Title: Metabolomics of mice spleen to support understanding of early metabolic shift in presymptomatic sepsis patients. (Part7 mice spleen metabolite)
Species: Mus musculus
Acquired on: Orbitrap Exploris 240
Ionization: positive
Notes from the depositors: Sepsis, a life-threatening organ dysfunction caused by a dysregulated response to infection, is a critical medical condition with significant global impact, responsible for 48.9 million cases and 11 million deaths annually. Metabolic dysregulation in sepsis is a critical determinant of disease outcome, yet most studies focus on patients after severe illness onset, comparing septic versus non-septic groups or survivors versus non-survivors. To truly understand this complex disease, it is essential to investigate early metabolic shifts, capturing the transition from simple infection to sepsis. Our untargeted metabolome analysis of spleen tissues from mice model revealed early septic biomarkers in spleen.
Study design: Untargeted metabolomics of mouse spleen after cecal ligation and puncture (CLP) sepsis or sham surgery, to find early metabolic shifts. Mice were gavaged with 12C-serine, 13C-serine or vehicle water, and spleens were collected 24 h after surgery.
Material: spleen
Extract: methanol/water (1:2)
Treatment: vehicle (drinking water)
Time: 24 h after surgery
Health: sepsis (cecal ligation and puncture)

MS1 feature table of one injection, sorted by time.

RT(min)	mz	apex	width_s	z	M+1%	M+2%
0.07	118.086	1.1e6	7	-	-	-
0.15	132.958	1.1e6	8	-	-	-
0.16	150.969	6.0e5	6	-	-	-
0.22	417.840	1.5e5	26	-	-	-
0.23	150.969	1.0e6	4	1	2	-
0.23	173.029	2.7e5	23	-	-	-
0.24	79.956	5.2e5	19	-	-	-
0.24	191.972	3.8e5	50	-	-	-
0.24	264.873	3.3e5	45	-	-	-
0.24	104.963	3.1e5	16	-	-	-
0.24	400.800	1.8e5	45	1	19	-
0.24	88.968	1.8e5	11	-	-	-
0.26	263.889	2.6e5	47	-	-	-
0.26	81.954	2.4e5	18	-	-	-
0.26	96.982	2.3e5	25	-	-	-
0.26	119.959	1.9e5	49	-	-	-
0.30	159.013	7.9e5	32	1	3	-
0.40	431.819	4.4e5	38	-	-	-
0.59	118.086	8.6e5	9	-	-	-
0.59	89.964	5.8e5	24	-	-	-
0.64	172.992	1.9e5	50	-	-	-
0.69	118.086	8.8e5	4	-	-	-
0.69	89.964	6.5e5	6	-	-	-
0.70	135.969	3.8e5	45	-	-	-
0.72	462.825	2.8e5	43	1	18	-
0.72	73.969	2.6e5	43	-	-	-
0.90	118.966	1.9e5	50	-	-	-
0.91	259.143	3.9e5	3	-	-	-
0.91	257.248	1.5e5	275	-	-	-
0.91	162.956	1.4e5	22	-	-	-
0.92	265.145	1.4e6	3	1	10	48
0.92	293.119	1.3e6	3	1	11	40
0.92	204.220	1.0e6	3	1	14	-
0.92	449.078	7.0e5	3	1	17	38
0.92	256.134	3.8e5	3	-	-	-
0.92	302.140	3.7e5	3	-	-	-
0.92	85.089	2.9e5	3	-	-	-
0.92	217.239	2.5e5	3	-	-	-
0.92	297.116	2.3e5	3	-	-	-
0.92	309.141	1.6e5	3	-	-	-
0.92	261.138	1.4e5	3	-	-	-
0.92	329.096	1.4e5	3	-	-	-
0.95	69.045	3.5e5	8	-	-	-
0.97	208.087	7.5e5	3	1	6	43
0.97	160.181	4.6e5	3	1	9	-
0.97	147.163	4.6e5	3	1	6	-
0.97	246.090	2.9e5	3	1	8	-
0.97	218.186	2.0e5	3	-	-	-
0.98	80.049	2.7e5	20	-	-	-
0.99	89.964	5.1e5	5	-	-	-
0.99	84.044	2.7e5	5	-	-	-
1.00	118.086	8.0e5	10	-	-	-
1.00	84.960	5.7e5	2	-	-	-
1.00	248.090	3.6e5	5	1	8	39
1.01	101.008	7.5e5	3	1	12	12
1.01	130.965	3.6e5	3	-	-	-
1.01	275.208	2.2e5	3	1	13	-
1.01	232.999	2.2e5	2	-	-	-
1.01	148.977	2.2e5	55	-	-	-
1.01	68.982	2.0e5	3	-	-	-
1.01	249.949	1.8e5	3	1	18	29
1.01	116.986	1.8e5	5	-	-	-
1.01	234.961	1.7e5	3	-	-	-
1.01	147.014	1.7e5	3	-	-	-
1.01	250.933	1.3e5	3	-	-	-
1.01	137.030	1.3e5	3	-	-	-
1.02	86.993	7.9e5	3	1	13	13
1.02	132.998	5.2e5	3	1	11	18
1.02	218.984	3.7e5	3	1	24	-
1.02	216.951	2.9e5	3	-	-	-
1.02	232.923	2.8e5	3	1	15	13
1.02	114.988	2.3e5	3	-	-	-
1.02	102.970	2.1e5	3	-	-	-
1.02	248.900	2.0e5	3	-	-	-
1.02	151.009	1.5e5	3	-	-	-
1.06	284.172	2.9e5	4	-	-	-
1.06	627.201	2.2e5	3	-	-	-
1.07	112.087	7.4e5	3	-	-	-
1.07	116.071	3.6e5	4	-	-	-
1.07	133.097	3.4e5	2	-	-	-
1.07	247.038	2.0e5	2	-	-	-
1.08	169.095	1.4e6	3	-	-	-
1.08	298.187	1.1e6	3	1	15	-
1.08	258.899	9.0e5	2	-	-	-
1.08	84.081	5.1e5	3	1	7	-
1.08	276.871	2.3e5	2	-	-	-
1.08	224.028	1.8e5	2	-	-	-
1.09	185.069	1.0e6	3	-	-	-
1.09	180.904	6.1e5	2	-	-	-
1.09	234.145	5.6e5	5	-	-	-
1.09	120.966	2.9e5	3	-	-	-
1.09	156.042	2.6e5	3	-	-	-
1.09	272.101	2.1e5	3	-	-	-
1.09	283.019	2.1e5	3	-	-	-
1.09	84.911	2.1e5	3	-	-	-
1.11	298.993	3.3e5	3	-	-	-
1.11	242.090	2.2e5	3	-	-	-
1.11	260.053	1.6e5	3	-	-	-
1.12	261.156	1.1e6	3	-	-	-
1.12	204.134	7.1e5	3	-	-	-
1.12	243.026	5.8e5	3	-	-	-
1.12	241.031	2.5e5	3	-	-	-
1.12	129.102	2.3e5	5	-	-	-
1.12	261.037	2.3e5	8	-	-	-
1.12	109.028	2.3e5	3	-	-	-
1.12	230.161	2.1e5	2	-	-	-
1.12	200.139	1.8e5	2	-	-	-
1.12	98.984	1.5e5	6	-	-	-
1.13	88.039	1.3e6	3	-	-	-
1.13	198.097	1.0e6	3	-	-	-
1.13	170.092	9.8e5	2	-	-	-
1.13	161.128	8.5e5	3	-	-	-
1.13	309.166	1.6e5	3	-	-	-
1.14	87.055	6.9e5	3	-	-	-
1.14	86.096	6.7e5	2	-	-	-
1.14	116.034	6.4e5	3	-	-	-
1.14	196.968	5.4e5	3	-	-	-
1.14	74.024	3.7e5	3	-	-	-
1.14	163.978	3.6e5	3	-	-	-
1.14	148.004	2.7e5	3	-	-	-
1.14	127.021	2.6e5	2	-	-	-
1.14	157.074	2.5e5	3	-	-	-
1.14	95.060	2.4e5	3	-	-	-
1.14	197.952	1.6e5	3	-	-	-
1.14	83.060	1.5e5	3	-	-	-
1.15	222.029	7.8e5	3	-	-	-
1.15	367.139	7.7e5	2	-	-	-
1.15	193.082	5.4e5	3	-	-	-
1.15	262.176	4.9e5	3	-	-	-
1.15	125.000	3.8e5	3	-	-	-
1.15	271.104	2.1e5	3	-	-	-
1.16	216.063	1.2e6	3	-	-	-
1.16	220.093	1.1e6	3	-	-	-
1.16	118.086	7.7e5	7	-	-	-
1.16	206.055	4.3e5	3	-	-	-
1.16	283.998	3.2e5	3	-	-	-
1.16	198.053	3.2e5	3	-	-	-
1.16	203.066	3.1e5	3	-	-	-
1.16	201.124	2.0e5	3	-	-	-
1.16	119.959	1.8e5	9	-	-	-
1.17	84.044	4.6e5	8	-	-	-
1.17	189.980	3.3e5	2	-	-	-
1.17	272.089	1.5e5	3	-	-	-
1.17	247.104	1.5e5	3	-	-	-
1.18	262.151	1.0e6	3	-	-	-
1.18	163.071	5.9e5	3	-	-	-
1.18	246.637	1.3e5	3	-	-	-
1.19	257.125	9.5e5	3	-	-	-
1.19	250.122	7.5e5	3	-	-	-
1.19	289.162	3.7e5	3	-	-	-
1.19	101.071	3.2e5	3	-	-	-
1.19	169.058	2.0e5	3	-	-	-
1.19	209.103	2.0e5	2	-	-	-
1.19	248.088	1.9e5	5	-	-	-
1.19	172.992	1.5e5	11	-	-	-
1.20	177.087	1.3e6	3	-	-	-
1.20	247.058	5.7e5	3	-	-	-
1.20	159.076	2.6e5	3	-	-	-
1.20	219.990	1.3e5	3	-	-	-
1.22	192.123	1.3e6	3	1	8	-
1.22	116.071	1.2e6	3	1	5	-
1.22	176.116	9.2e5	3	-	-	-
1.22	158.092	9.1e5	3	-	-	-
1.22	221.077	5.2e5	4	-	-	-
1.22	157.108	3.4e5	3	-	-	-
1.22	204.098	3.3e5	3	-	-	-
1.22	76.076	2.5e5	3	-	-	-
1.22	358.034	2.4e5	3	-	-	-
1.22	275.043	1.7e5	3	-	-	-
1.23	84.044	1.2e6	5	1	4	-
1.23	102.055	1.1e6	4	1	4	-
1.23	283.110	6.6e5	3	-	-	-
1.23	284.135	5.8e5	3	-	-	-
1.23	191.066	5.7e5	3	-	-	-
1.23	332.193	5.3e5	2	-	-	-
1.23	149.064	5.2e5	3	-	-	-
1.23	198.124	4.4e5	3	-	-	-
1.23	247.985	4.3e5	3	-	-	-
1.23	124.087	3.8e5	3	-	-	-
1.23	166.114	2.9e5	2	-	-	-
1.23	118.943	2.0e5	26	-	-	-
1.23	153.092	1.8e5	3	-	-	-
1.23	271.104	1.3e5	3	-	-	-
1.24	104.071	6.8e5	3	-	-	-
1.24	198.097	6.3e5	5	-	-	-
1.24	262.176	3.2e5	3	-	-	-
1.24	301.152	2.7e5	3	-	-	-
1.24	106.086	1.3e5	4	-	-	-
1.25	207.098	8.7e5	3	-	-	-
1.25	234.108	6.9e5	3	-	-	-
1.25	69.045	4.3e5	11	-	-	-
1.25	160.097	2.3e5	3	-	-	-
1.26	335.193	9.3e5	3	-	-	-
1.26	290.146	1.7e5	3	-	-	-
1.27	161.128	1.4e6	3	1	8	-
1.27	144.102	8.9e5	3	-	-	-
1.27	249.072	4.5e5	3	-	-	-
1.27	122.027	2.8e5	3	-	-	-
1.27	84.081	2.0e5	3	-	-	-
1.28	203.053	1.1e6	5	1	7	-
